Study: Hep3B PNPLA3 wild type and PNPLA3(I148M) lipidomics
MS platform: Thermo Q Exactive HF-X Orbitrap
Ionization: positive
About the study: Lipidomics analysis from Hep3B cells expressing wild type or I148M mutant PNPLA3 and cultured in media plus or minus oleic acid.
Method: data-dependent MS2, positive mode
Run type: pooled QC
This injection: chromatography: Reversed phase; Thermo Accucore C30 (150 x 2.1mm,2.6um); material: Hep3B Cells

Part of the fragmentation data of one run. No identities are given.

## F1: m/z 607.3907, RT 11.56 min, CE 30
Dominant (60-100%): [495.265]
Major (25-60%): [439.202]
Minor (5-25%): [302.798; 383.140; 551.326]
Trace (0-5%): [52.004; 62.989; 78.912; 106.904; 160.924; 174.036; 177.828; 200.940; 305.803; 311.034; 322.127; 411.382; 549.095]

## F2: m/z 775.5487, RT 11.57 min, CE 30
Dominant (60-100%): [74.097; 302.782]
Major (25-60%): [83.086; 95.086; 97.101; 111.117; 121.101; 157.062; 175.221; 265.253; 317.682; 339.289; 399.164; 451.005; 513.759; 567.890; 602.285; 603.534; 701.877]

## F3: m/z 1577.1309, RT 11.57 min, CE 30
Dominant (60-100%): [184.073]
Minor (5-25%): [302.784; 302.804; 715.182]
Trace (0-5%): [125.000; 127.875; 185.077; 186.859; 206.535; 252.199; 368.721; 603.532; 604.535; 719.317; 832.083]

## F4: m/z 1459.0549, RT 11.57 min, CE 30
Dominant (60-100%): [302.802; 575.504; 576.507; 601.518; 602.521]
Major (25-60%): [184.073; 302.778; 715.212]
Minor (5-25%): [122.032; 123.117; 265.251; 374.128; 412.727; 476.466; 555.073; 708.259; 715.286; 915.367; 1147.466; 1407.268]

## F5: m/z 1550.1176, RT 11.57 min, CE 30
Dominant (60-100%): [184.073]
Minor (5-25%): [185.076; 302.785]

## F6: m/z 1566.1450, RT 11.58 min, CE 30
Dominant (60-100%): [184.073]
Minor (5-25%): [302.787]
Trace (0-5%): [125.000; 146.981; 198.088; 598.490; 718.799; 1256.080; 1416.174]

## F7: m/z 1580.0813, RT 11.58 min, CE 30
Dominant (60-100%): [184.073; 302.781]
Major (25-60%): [302.806; 651.533; 718.830]
Minor (5-25%): [119.064; 133.602; 140.078; 159.836; 175.402; 185.076; 214.635; 222.096; 273.277; 303.968; 309.040; 367.609; 554.939; 575.505; 601.518; 611.795; 681.869; 843.517; 886.965; 941.482; 1141.690; 1269.766; 1381.820]

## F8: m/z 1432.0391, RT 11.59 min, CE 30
Dominant (60-100%): [575.502; 576.506]
Major (25-60%): [302.797]
Minor (5-25%): [102.071; 184.073; 276.767; 302.780; 316.801; 562.477; 654.880; 1073.635; 1107.989]

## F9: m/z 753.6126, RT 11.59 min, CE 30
Dominant (60-100%): [184.073]
Minor (5-25%): [302.796]
Trace (0-5%): [86.097; 92.891; 155.961; 228.139; 302.271; 317.965; 372.017; 447.154; 533.179; 543.492; 552.242; 592.878; 608.614; 681.677; 694.280; 701.597]

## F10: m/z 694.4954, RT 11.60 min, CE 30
Dominant (60-100%): [495.265; 551.328]
Major (25-60%): [302.795]
Minor (5-25%): [56.972; 65.890; 119.025; 141.094; 153.152; 287.820; 302.776; 369.088; 400.683; 407.760; 665.432]

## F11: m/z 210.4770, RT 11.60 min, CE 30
Dominant (60-100%): [87.044]
Major (25-60%): [73.029; 88.864; 107.070; 135.916; 147.125; 151.094; 166.164; 178.929; 199.799]

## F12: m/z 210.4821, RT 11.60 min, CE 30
Dominant (60-100%): [52.036; 87.044; 107.070]

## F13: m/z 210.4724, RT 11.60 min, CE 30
Dominant (60-100%): [87.044; 89.060; 107.071]
Major (25-60%): [59.050; 63.930; 79.930; 81.100; 96.957; 149.059]

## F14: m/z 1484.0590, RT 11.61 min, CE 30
Dominant (60-100%): [601.518]
Minor (5-25%): [109.101; 214.981]
Trace (0-5%): [107.086; 116.892; 117.103; 121.101; 123.117; 135.117; 175.018; 184.072; 214.962; 237.211; 263.236; 265.252; 268.316; 306.277; 339.287; 363.269; 556.405; 610.804; 664.675; 677.807; 877.117; 910.699]

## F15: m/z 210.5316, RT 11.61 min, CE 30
Dominant (60-100%): [128.019; 149.059]
Major (25-60%): [55.042; 59.050; 65.902; 147.050; 151.075; 206.921]

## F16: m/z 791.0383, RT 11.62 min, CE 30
Dominant (60-100%): [184.073]
Minor (5-25%): [86.097; 128.143; 302.782; 302.804; 605.542; 717.153]
Trace (0-5%): [55.062; 65.923; 83.086; 95.086; 109.101; 121.101; 141.085; 143.162; 152.985; 153.820; 198.899; 260.217; 334.957; 371.841; 448.807; 756.447]

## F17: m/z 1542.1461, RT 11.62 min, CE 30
Dominant (60-100%): [184.073]
Trace (0-5%): [125.000; 198.089; 302.792]

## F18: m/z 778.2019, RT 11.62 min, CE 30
Dominant (60-100%): [302.797]
Major (25-60%): [184.073; 302.776; 718.206]
Minor (5-25%): [91.122; 114.128; 121.027; 143.088; 242.895; 317.856; 322.173; 714.034]

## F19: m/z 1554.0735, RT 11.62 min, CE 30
Dominant (60-100%): [601.518; 602.521]
Major (25-60%): [184.073]
Minor (5-25%): [109.101; 121.101; 135.117; 263.236; 265.252; 302.795; 717.557]
Trace (0-5%): [107.086; 111.117; 123.117; 149.132; 155.646; 247.242; 264.239; 306.279; 337.273; 341.305; 413.395; 459.913; 627.528; 628.533; 703.201; 709.475; 942.072; 1219.996]

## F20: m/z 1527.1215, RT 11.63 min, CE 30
Dominant (60-100%): [184.073]
Minor (5-25%): [185.077; 302.801]
Trace (0-5%): [125.000; 302.780; 717.310]

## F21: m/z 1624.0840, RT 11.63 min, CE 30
Dominant (60-100%): [302.791; 341.304; 627.532]
Major (25-60%): [342.309; 628.536]
Minor (5-25%): [133.101; 164.890; 184.074; 257.053; 270.664; 275.385; 328.969; 527.794; 539.634; 702.365; 702.431; 845.464; 919.784; 1051.607; 1098.670; 1202.072; 1513.245; 1541.873; 1570.827]

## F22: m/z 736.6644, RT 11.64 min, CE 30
Dominant (60-100%): [74.097]
Major (25-60%): [184.073]
Minor (5-25%): [185.077; 186.077; 302.778; 302.797; 495.264; 551.326]
Trace (0-5%): [67.055; 142.949; 209.225; 256.311; 449.763; 472.703; 554.053]

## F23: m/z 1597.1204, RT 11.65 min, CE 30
Dominant (60-100%): [184.073]
Major (25-60%): [302.791]
Minor (5-25%): [185.076; 716.392]
Trace (0-5%): [127.785; 128.335; 152.304; 160.387; 165.212; 172.450; 210.230; 229.695; 471.018; 866.588; 1057.013; 1414.531; 1421.935; 1451.768]

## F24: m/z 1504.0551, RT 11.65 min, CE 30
Dominant (60-100%): [184.073]
Major (25-60%): [601.518]
Minor (5-25%): [302.787; 575.501]
Trace (0-5%): [117.826; 121.101; 136.007; 138.799; 142.114; 173.076; 186.848; 220.376; 236.695; 263.236; 265.252; 266.409; 363.532; 365.180; 380.851; 577.520; 692.048; 701.739; 727.011; 808.786; 835.747; 879.691]

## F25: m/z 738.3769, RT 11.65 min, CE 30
Dominant (60-100%): [184.073]
Major (25-60%): [74.097; 302.794]
Minor (5-25%): [120.966; 164.008; 250.242; 393.397; 399.157; 422.438; 702.599]

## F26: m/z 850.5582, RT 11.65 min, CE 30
Dominant (60-100%): [302.792]
Major (25-60%): [343.193; 659.430; 701.485; 823.632]
Minor (5-25%): [115.111; 127.843; 157.885; 189.820; 235.172; 278.280; 293.913; 571.802]

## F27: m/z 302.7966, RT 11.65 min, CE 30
Dominant (60-100%): [66.976; 95.099; 97.131; 117.060; 131.922; 236.121]

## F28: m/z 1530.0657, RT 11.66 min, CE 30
Dominant (60-100%): [184.073]
Major (25-60%): [601.518]
Minor (5-25%): [117.144; 263.238; 302.798; 312.446; 328.017; 350.321; 393.624; 473.156; 575.503; 576.504; 577.512; 589.289; 603.530; 612.413; 655.377; 702.751; 925.103; 1151.315; 1267.943]
Trace (0-5%): [186.407]

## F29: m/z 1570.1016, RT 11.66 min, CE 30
Dominant (60-100%): [184.073]
Minor (5-25%): [185.077; 302.793]
Trace (0-5%): [134.023; 155.269; 159.784; 190.922; 195.231; 204.259; 206.253; 213.375; 315.182; 361.165; 425.953; 623.498; 702.249; 730.156; 1006.817; 1155.542]

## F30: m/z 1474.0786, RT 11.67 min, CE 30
Dominant (60-100%): [184.073]
Minor (5-25%): [302.788]
Trace (0-5%): [125.000; 307.185; 352.997; 370.354; 663.627; 788.052; 823.637; 1043.544]

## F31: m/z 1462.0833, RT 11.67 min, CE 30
Dominant (60-100%): [184.073]
Minor (5-25%): [302.780; 302.804; 715.138; 1112.513]
Trace (0-5%): [147.126; 185.077; 705.443; 1378.027]

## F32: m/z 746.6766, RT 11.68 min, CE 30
Dominant (60-100%): [184.073]
Trace (0-5%): [86.097; 384.325]

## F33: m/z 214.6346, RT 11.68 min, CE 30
Dominant (60-100%): [57.952; 159.120; 169.086]

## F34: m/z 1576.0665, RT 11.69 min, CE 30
Dominant (60-100%): [184.073; 302.793]
Major (25-60%): [339.289; 601.518; 625.518]
Minor (5-25%): [139.000; 146.982; 148.567; 170.165; 174.884; 180.775; 203.180; 216.394; 248.561; 252.713; 259.577; 328.257; 404.638; 464.560; 523.955; 524.556; 597.161; 716.366; 716.425; 919.919; 1066.807; 1295.495; 1377.976]

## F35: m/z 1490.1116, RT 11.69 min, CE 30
Dominant (60-100%): [184.073]
Minor (5-25%): [302.782; 601.521]
Trace (0-5%): [104.107; 125.000; 185.076; 302.806; 385.273; 716.403; 716.481]

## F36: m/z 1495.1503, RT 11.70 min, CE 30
Dominant (60-100%): [184.073]
Minor (5-25%): [302.787]
Trace (0-5%): [122.997; 185.869; 202.852; 206.933; 505.862; 514.728; 715.641; 715.715; 965.168; 1314.623]

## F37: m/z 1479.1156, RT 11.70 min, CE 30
Dominant (60-100%): [184.073]
Minor (5-25%): [185.077; 302.795]
Trace (0-5%): [125.000; 205.780; 226.123; 302.813; 377.932; 579.154; 672.411; 673.398; 715.697; 715.774; 927.709]

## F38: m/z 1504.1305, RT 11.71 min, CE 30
Dominant (60-100%): [184.073]
Minor (5-25%): [302.776; 302.800; 601.519; 716.917]
Trace (0-5%): [124.999; 128.257; 614.144; 644.460; 716.844; 875.653; 1001.842; 1442.846]

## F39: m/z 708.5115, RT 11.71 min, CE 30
Dominant (60-100%): [495.265; 551.327]
Major (25-60%): [184.073; 302.795]
Minor (5-25%): [185.076; 439.202; 607.389]
Trace (0-5%): [250.275; 299.819; 310.997; 318.015; 576.918; 594.135]

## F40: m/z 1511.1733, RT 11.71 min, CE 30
Dominant (60-100%): [184.073]
Trace (0-5%): [125.000; 198.089; 302.796]

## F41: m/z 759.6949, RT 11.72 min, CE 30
Dominant (60-100%): [184.073]
Minor (5-25%): [185.077]
Trace (0-5%): [86.097]

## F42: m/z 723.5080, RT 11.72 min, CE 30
Dominant (60-100%): [184.073]
Major (25-60%): [185.077; 186.077; 495.264]
Minor (5-25%): [302.784; 302.803; 439.202; 551.328]
Trace (0-5%): [53.952; 55.988; 59.035; 60.081; 86.097; 262.086; 300.307; 369.902; 531.905; 544.018; 609.386; 635.956; 701.206]

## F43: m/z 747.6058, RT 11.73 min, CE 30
Dominant (60-100%): [184.073]
Minor (5-25%): [185.077]
Trace (0-5%): [86.097]

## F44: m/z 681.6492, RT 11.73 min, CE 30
Dominant (60-100%): [381.384]
Major (25-60%): [100.112; 364.356]
Minor (5-25%): [302.787; 495.263; 496.268; 645.627]
Trace (0-5%): [88.974; 105.998; 139.064; 239.289; 455.520; 552.331; 635.432]

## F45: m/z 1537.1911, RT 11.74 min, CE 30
Dominant (60-100%): [184.073]
Minor (5-25%): [302.795]
Trace (0-5%): [125.000; 716.917]

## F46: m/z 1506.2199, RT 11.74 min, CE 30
Dominant (60-100%): [184.073]
Trace (0-5%): [185.077; 302.781; 302.805]

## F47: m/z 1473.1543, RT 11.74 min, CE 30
Dominant (60-100%): [184.073]
Trace (0-5%): [302.784]

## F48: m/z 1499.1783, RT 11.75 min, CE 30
Dominant (60-100%): [184.073]
Minor (5-25%): [302.793]
Trace (0-5%): [125.000]

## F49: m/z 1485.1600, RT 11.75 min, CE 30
Dominant (60-100%): [184.073]
Minor (5-25%): [302.786]
Trace (0-5%): [125.000; 198.089; 601.518; 715.675]

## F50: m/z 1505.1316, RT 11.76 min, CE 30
Dominant (60-100%): [184.073]
Minor (5-25%): [302.788]
Trace (0-5%): [185.077; 718.596]

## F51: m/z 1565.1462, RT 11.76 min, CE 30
Dominant (60-100%): [184.073]
Minor (5-25%): [302.797]
Trace (0-5%): [124.934; 146.982; 206.725; 249.368; 281.053; 321.750; 451.314; 703.433; 703.516; 877.047; 1234.667; 1270.084]
